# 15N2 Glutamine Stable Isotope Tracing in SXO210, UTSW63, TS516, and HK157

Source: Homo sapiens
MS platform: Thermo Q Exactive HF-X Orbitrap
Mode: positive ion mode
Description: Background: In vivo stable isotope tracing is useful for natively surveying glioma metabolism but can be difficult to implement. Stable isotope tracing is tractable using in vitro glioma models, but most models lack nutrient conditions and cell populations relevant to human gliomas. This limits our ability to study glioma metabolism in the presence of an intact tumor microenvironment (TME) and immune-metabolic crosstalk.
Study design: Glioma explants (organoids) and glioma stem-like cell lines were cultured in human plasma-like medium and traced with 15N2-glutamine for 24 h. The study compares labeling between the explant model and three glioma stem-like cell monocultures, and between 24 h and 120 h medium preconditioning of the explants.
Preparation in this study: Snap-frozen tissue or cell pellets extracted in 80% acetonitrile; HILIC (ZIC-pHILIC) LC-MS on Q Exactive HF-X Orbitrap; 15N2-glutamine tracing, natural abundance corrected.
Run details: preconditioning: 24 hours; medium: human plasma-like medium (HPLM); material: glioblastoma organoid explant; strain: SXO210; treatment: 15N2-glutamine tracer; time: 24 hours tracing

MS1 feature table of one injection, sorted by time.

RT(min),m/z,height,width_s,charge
2.96,630.551,8.4e4,9,-
2.96,250.177,6.9e4,33,-
2.96,227.187,6.8e4,29,-
2.96,430.087,6.7e4,38,-
2.96,228.231,6.2e4,8,-
2.96,389.228,5.3e4,13,-
2.96,270.323,5.3e4,18,-
2.98,165.113,4.3e5,73,-
2.98,135.084,1.2e5,16,-
2.98,526.429,1.1e5,32,-
2.98,297.159,1.1e5,53,-
2.98,151.096,1.0e5,13,-
2.98,454.372,9.9e4,48,-
2.98,126.102,9.1e4,28,-
2.98,126.022,8.6e4,10,-
2.98,728.556,8.3e4,6,-
2.98,747.606,8.0e4,16,-
2.98,456.403,7.5e4,45,-
2.98,522.353,6.2e4,10,-
2.98,706.535,5.4e4,25,-
2.98,150.146,4.8e4,15,-
3.00,193.001,3.6e5,63,-
3.00,372.099,9.9e4,40,-
3.00,308.278,8.2e4,41,-
3.00,238.054,7.8e4,21,-
3.00,424.184,6.1e4,11,-
3.00,441.330,6.0e4,18,-
3.00,213.113,4.5e4,13,-
3.02,402.356,2.1e5,45,1
3.02,452.392,8.7e4,30,-
3.02,129.065,7.5e4,13,-
3.02,229.271,7.0e4,18,-
3.02,186.054,5.7e4,8,-
3.02,212.083,5.5e4,11,-
3.02,213.122,5.1e4,6,-
3.02,782.600,4.9e4,17,-
3.02,452.320,4.7e4,16,-
3.04,116.070,5.5e5,28,-
3.04,774.538,9.2e4,38,-
3.04,744.551,8.3e4,32,-
3.04,98.060,5.8e4,23,-
3.04,294.263,4.7e4,10,-
3.06,225.241,1.9e5,14,-
3.06,139.987,1.2e5,52,-
3.06,496.418,6.9e4,16,-
3.06,785.585,5.2e4,15,-
3.06,226.115,4.5e4,6,-
3.06,455.390,4.2e4,10,-
3.08,212.099,4.9e5,61,-
3.08,440.356,2.2e5,63,-
3.08,733.618,1.7e5,6,-
3.08,221.671,7.5e4,11,-
3.08,150.116,5.6e4,7,-
3.08,379.304,4.7e4,11,-
3.09,348.325,6.4e5,62,1
3.09,212.100,4.3e5,41,-
3.09,116.107,2.3e5,57,-
3.09,502.371,1.7e5,64,-
3.09,178.122,1.0e5,37,-
3.09,213.093,9.2e4,16,-
3.09,162.112,8.7e4,29,-
3.09,304.308,7.8e4,8,-
3.09,547.400,7.8e4,13,-
3.09,98.919,7.4e4,31,-
3.09,148.086,7.3e4,7,-
3.09,397.293,6.0e4,21,-
3.09,160.077,4.9e4,14,-
3.09,147.983,3.5e4,10,-
3.11,119.085,1.3e5,32,-
3.11,132.065,5.8e4,7,-
3.11,298.185,5.1e4,17,-
3.13,150.054,1.7e5,16,-
3.13,227.130,1.4e5,7,-
3.13,150.115,7.6e4,18,-
3.13,311.133,7.5e4,22,-
3.13,256.174,6.7e4,15,-
3.13,126.091,6.1e4,21,-
3.15,168.065,3.5e5,25,-
3.15,143.081,1.2e5,16,-
3.15,542.424,9.7e4,52,-
3.15,97.065,9.3e4,49,-
3.15,96.063,7.3e4,18,-
3.15,142.086,5.4e4,38,-
3.15,127.086,5.4e4,8,-
3.17,816.570,7.9e4,16,-
3.17,611.536,4.6e4,9,-
3.17,747.569,4.2e4,8,-
3.17,125.082,4.1e4,5,-
3.19,209.164,6.9e4,6,-
3.19,107.085,5.0e4,11,-
3.19,738.539,4.8e4,7,-
3.19,792.587,4.5e4,9,-
3.19,772.617,4.3e4,9,-
3.21,122.096,3.8e5,54,-
3.21,388.252,9.8e4,37,-
3.21,229.198,8.5e4,42,-
3.21,88.021,7.7e4,28,-
3.21,445.162,5.4e4,8,-
3.23,212.088,1.9e5,6,-
3.23,284.220,1.6e5,17,-
3.23,81.988,1.6e5,26,-
3.23,470.366,1.4e5,25,-
3.23,139.914,1.4e5,10,-
3.23,134.071,1.4e5,24,-
3.23,352.304,1.1e5,48,-
3.23,379.304,9.4e4,18,-
3.23,84.911,8.3e4,17,-
3.23,212.070,7.6e4,14,-
3.23,75.100,6.6e4,11,-
3.23,150.078,5.1e4,14,-
3.23,378.231,4.9e4,15,-
3.25,396.330,1.6e5,46,-
3.25,245.135,1.0e5,32,-
3.25,200.164,9.8e4,22,-
3.25,777.559,9.3e4,22,-
3.25,556.439,9.0e4,20,-
3.25,129.066,7.9e4,14,-
3.25,145.985,7.8e4,38,-
3.25,496.418,7.6e4,9,-
3.25,812.613,7.1e4,16,-
3.25,634.449,6.9e4,25,-
3.25,88.050,6.3e4,7,-
3.25,432.278,5.5e4,29,-
3.25,473.248,5.1e4,10,-
3.25,157.097,4.8e4,7,-
3.25,779.576,4.6e4,10,-
3.27,207.017,4.8e5,102,-
3.27,194.997,1.8e5,31,-
3.27,427.312,7.3e4,20,-
3.27,706.590,6.4e4,37,-
3.27,690.497,5.3e4,20,-
3.27,365.288,5.2e4,9,-
3.27,123.116,4.5e4,14,-
3.29,213.112,1.0e5,14,-
3.29,338.160,8.4e4,36,-
3.29,408.366,7.0e4,14,-
3.29,321.262,5.2e4,15,-
3.31,90.091,8.4e5,80,-
3.31,104.107,3.4e5,5,-
3.31,213.122,5.4e4,9,-
3.31,229.271,5.1e4,6,-
3.31,150.146,4.5e4,6,-
3.31,327.200,3.9e4,16,-
3.32,733.617,1.8e5,24,-
3.32,190.097,9.0e4,28,-
3.34,209.164,8.5e4,8,-
3.34,661.490,5.3e4,13,-
3.36,178.986,1.0e5,38,-
3.36,212.086,9.9e4,6,-
3.36,208.127,9.5e4,46,-
3.36,524.369,9.4e4,17,-
3.36,405.198,8.3e4,22,-
3.36,186.112,6.7e4,10,-
3.36,664.456,5.7e4,16,-
3.36,195.087,5.6e4,23,-
3.36,212.115,5.1e4,14,-
3.36,88.112,5.1e4,22,-
3.36,459.349,4.9e4,7,-
3.38,346.330,2.8e5,48,-
3.38,528.408,2.3e5,69,-
3.38,209.012,2.0e5,34,-
3.38,426.340,1.4e5,38,-
3.38,540.444,8.4e4,32,-
3.38,156.138,7.8e4,50,-
3.38,424.340,7.1e4,14,-
3.38,614.480,6.2e4,15,-
3.38,166.086,5.8e4,14,-
3.38,96.063,5.0e4,5,-
3.40,98.071,2.4e5,25,-
3.40,335.278,1.1e5,47,-
3.40,300.180,8.7e4,16,-
3.40,271.165,7.9e4,13,-
3.40,212.119,6.7e4,18,-
3.40,110.060,6.2e4,8,-
3.40,718.593,5.4e4,8,-
3.40,759.634,5.0e4,7,-
3.40,415.323,4.9e4,15,-
3.42,207.123,6.9e5,79,-
3.42,458.345,1.8e5,58,-
3.42,328.211,1.1e5,21,-
3.42,344.226,8.8e4,29,-
3.42,513.943,5.8e4,10,-
3.42,421.171,5.1e4,7,-
3.42,165.102,5.1e4,14,-
3.42,603.531,4.5e4,13,-
3.42,785.586,4.5e4,14,-
3.42,270.205,4.0e4,9,-
3.44,514.393,1.5e5,37,-
3.44,155.081,1.4e5,31,-
3.44,212.038,1.4e5,25,-
3.44,172.133,1.2e5,23,-
3.44,787.666,1.1e5,26,-
3.44,462.210,1.0e5,15,-
3.44,453.165,6.6e4,17,-
3.44,258.169,5.0e4,7,-
3.44,133.064,3.8e4,9,-
3.46,212.101,3.8e5,42,-
3.46,310.200,2.2e5,42,-
3.46,212.037,1.5e5,39,-
3.46,189.113,1.2e5,49,-
3.46,343.198,7.6e4,25,-
3.46,120.055,7.0e4,18,-
3.46,106.065,5.9e4,10,-
3.46,354.408,5.9e4,22,-
3.46,212.071,5.2e4,7,-
3.46,476.304,5.2e4,6,-
3.46,157.097,5.2e4,15,-
3.48,212.102,1.5e5,25,-
3.48,238.141,8.2e4,6,-
3.48,146.117,7.3e4,11,-
3.48,256.175,5.4e4,13,-
3.50,216.158,2.1e5,10,-
3.50,445.183,1.4e5,14,-
3.50,200.127,7.8e4,9,-
3.50,394.351,7.5e4,15,-
3.52,229.140,1.7e5,19,-
3.52,268.099,1.6e5,26,-
3.52,212.152,1.6e5,23,-
3.52,257.148,1.5e5,26,-
3.52,266.172,1.4e5,15,-
3.52,290.268,1.4e5,30,-
3.52,444.174,1.3e5,9,-
3.52,272.149,1.2e5,25,-
3.52,365.205,1.1e5,30,-
3.52,634.450,9.5e4,11,-
3.52,170.128,8.6e4,9,-
3.52,573.437,8.3e4,34,-
3.52,347.333,7.7e4,47,-
3.52,123.940,6.0e4,11,-
3.52,273.129,5.3e4,9,-
3.52,232.190,5.1e4,10,-
3.53,244.190,5.4e5,10,1
3.53,274.164,2.7e5,25,-
3.53,496.337,2.7e5,21,-
3.53,198.185,1.4e5,9,-
3.53,444.366,1.1e5,14,-
3.53,498.397,1.1e5,25,-
3.53,442.350,1.1e5,19,-
3.53,466.327,9.7e4,13,-
3.53,343.294,9.2e4,13,-
3.53,430.378,9.1e4,40,-
3.53,213.093,7.1e4,13,-
3.53,235.079,5.1e4,16,-
3.55,104.107,7.7e5,6,-
3.55,112.895,3.9e5,10,-
3.55,326.377,2.1e5,17,-
3.55,388.225,2.0e5,46,1
3.55,198.079,1.8e5,22,-
3.55,313.175,1.1e5,37,-
3.55,212.105,8.8e4,21,-
3.55,482.322,8.6e4,14,-
3.55,114.892,8.5e4,9,-
3.55,457.275,8.0e4,11,-
3.55,124.076,7.5e4,8,-
3.55,522.353,6.2e4,11,-
3.57,423.181,3.0e5,79,-
3.57,110.071,1.4e5,19,-
3.57,242.174,1.4e5,17,-
3.57,344.205,1.3e5,16,-
3.57,570.455,1.3e5,14,-
3.57,685.388,1.2e5,16,-
3.57,231.123,1.1e5,16,-
3.57,284.294,1.1e5,23,-
3.57,111.091,1.0e5,31,-
3.57,105.070,9.0e4,10,-
3.57,394.175,8.1e4,15,-
3.59,271.177,5.9e5,11,2
3.59,87.044,3.1e5,24,-
3.59,383.216,1.8e5,33,-
3.59,131.081,1.6e5,18,-
3.59,666.431,1.5e5,14,-
3.59,193.133,1.1e5,32,-
3.59,227.183,1.1e5,19,-
3.59,200.164,9.2e4,13,-
3.59,283.174,9.0e4,9,-
3.59,262.143,7.8e4,10,-
3.59,231.169,7.6e4,8,-
3.59,225.134,6.0e4,18,-
3.59,186.055,5.8e4,11,-
3.59,158.117,5.7e4,8,-
3.61,212.164,1.7e5,17,-
3.61,327.106,1.7e5,10,-
3.61,239.138,1.2e5,10,-
3.61,160.096,1.1e5,20,-
3.61,214.101,9.2e4,18,-
3.61,125.082,9.0e4,26,-
3.61,280.120,6.2e4,17,-
3.63,225.240,2.1e5,13,-
3.63,604.257,1.9e5,10,-
3.63,416.335,1.6e5,8,-
3.63,652.416,1.5e5,11,-
3.63,212.603,1.4e5,7,-
3.63,638.399,1.3e5,10,-
3.63,490.283,1.1e5,11,-
3.63,230.174,1.0e5,16,-
3.63,210.133,9.6e4,16,-
3.63,163.038,9.5e4,8,-
3.63,184.578,9.2e4,9,-
3.63,318.190,7.1e4,33,-
3.65,262.200,4.4e5,17,1
3.65,541.346,3.0e5,16,1
3.65,499.155,2.0e5,8,-
3.65,250.092,1.8e5,36,-
3.65,226.619,1.8e5,5,-
3.65,95.085,1.7e5,14,-
3.65,446.257,1.7e5,11,-
3.65,169.133,1.7e5,14,-
3.65,494.200,1.5e5,9,-
3.65,546.398,1.4e5,8,-
3.65,212.153,1.4e5,8,-
3.65,610.369,1.3e5,8,-
3.65,123.117,1.1e5,9,-
3.65,300.200,9.9e4,26,-
3.65,424.361,8.8e4,39,-
3.65,213.094,7.5e4,11,-
3.65,143.117,6.1e4,22,-
3.65,191.092,5.6e4,21,-
3.67,459.163,6.3e5,8,1
3.67,477.173,4.5e5,9,1
3.67,235.120,4.2e5,7,2
3.67,246.205,3.0e5,14,-
3.67,840.572,2.4e5,27,-
3.67,231.022,2.4e5,9,-
3.67,216.159,2.4e5,9,-
3.67,84.081,2.1e5,9,-
3.67,212.089,2.1e5,9,-
3.67,247.636,1.9e5,13,-
3.67,297.132,1.8e5,7,-
3.67,118.065,1.7e5,26,-
3.67,837.544,1.7e5,29,-
3.67,219.107,1.5e5,7,-
3.67,75.548,1.5e5,8,-
3.67,380.172,1.4e5,15,-
3.67,133.064,1.3e5,10,-
3.67,170.153,1.3e5,22,-
3.67,431.237,1.2e5,10,-
3.67,228.123,1.2e5,17,-
3.67,289.088,1.2e5,7,-
3.67,198.594,1.2e5,11,-
3.67,624.385,9.4e4,13,-
3.67,664.325,9.3e4,8,-
3.67,238.141,9.2e4,8,-
3.67,460.216,9.0e4,8,-
3.67,251.054,8.8e4,64,-
3.67,246.169,8.6e4,21,-
3.67,338.289,8.0e4,26,-
3.67,469.233,7.9e4,22,-
3.67,583.321,7.6e4,9,-
3.67,212.113,7.5e4,45,-
3.67,789.543,7.2e4,22,-
3.67,124.061,6.9e4,10,-
3.67,88.112,4.8e4,9,-
3.69,209.041,7.1e5,11,-
3.69,320.293,5.9e5,26,-
3.69,198.148,5.1e5,7,-
3.69,402.232,5.0e5,8,-
3.69,221.169,4.0e5,14,2
3.69,104.016,3.6e5,9,-
3.69,225.237,3.2e5,8,-
3.69,838.557,2.1e5,20,1
3.69,164.091,2.1e5,15,-
3.69,402.210,2.1e5,13,-
3.69,202.107,1.6e5,13,-
3.69,253.190,1.5e5,9,-
3.69,526.311,1.5e5,7,-
3.69,430.387,1.4e5,11,-
3.69,214.179,1.4e5,25,-
3.69,360.273,1.3e5,8,-
3.69,341.303,1.3e5,11,-
3.69,328.191,1.3e5,5,-
3.69,207.133,1.2e5,32,-
3.69,226.115,1.1e5,13,-
3.69,81.070,1.1e5,38,-
3.69,75.548,1.0e5,7,-
3.69,206.139,9.4e4,12,-
3.69,184.108,9.1e4,7,-
3.69,261.109,8.9e4,18,-
3.69,306.305,6.4e4,17,-
3.69,367.207,6.3e4,10,-
3.71,113.071,2.0e5,28,-
3.71,515.129,9.1e4,14,-
3.71,224.127,6.2e4,15,-
3.73,812.540,2.9e5,30,1
3.73,815.559,1.7e5,22,1
3.73,828.513,9.3e4,15,-
3.73,298.185,9.2e4,22,-
3.73,570.482,9.2e4,10,-
3.73,226.143,8.5e4,27,-
3.73,233.113,8.3e4,13,-
3.74,80.948,1.3e5,10,-
3.74,194.153,6.8e4,8,-
3.74,285.130,6.5e4,15,-
3.74,110.060,6.4e4,23,-
3.74,834.522,4.2e4,16,-
3.76,235.080,7.9e4,6,-
3.76,441.330,7.2e4,14,-
3.76,74.061,4.2e4,9,-
3.78,358.206,3.6e5,9,1
3.78,101.071,2.9e5,25,-
3.78,346.221,2.6e5,12,1
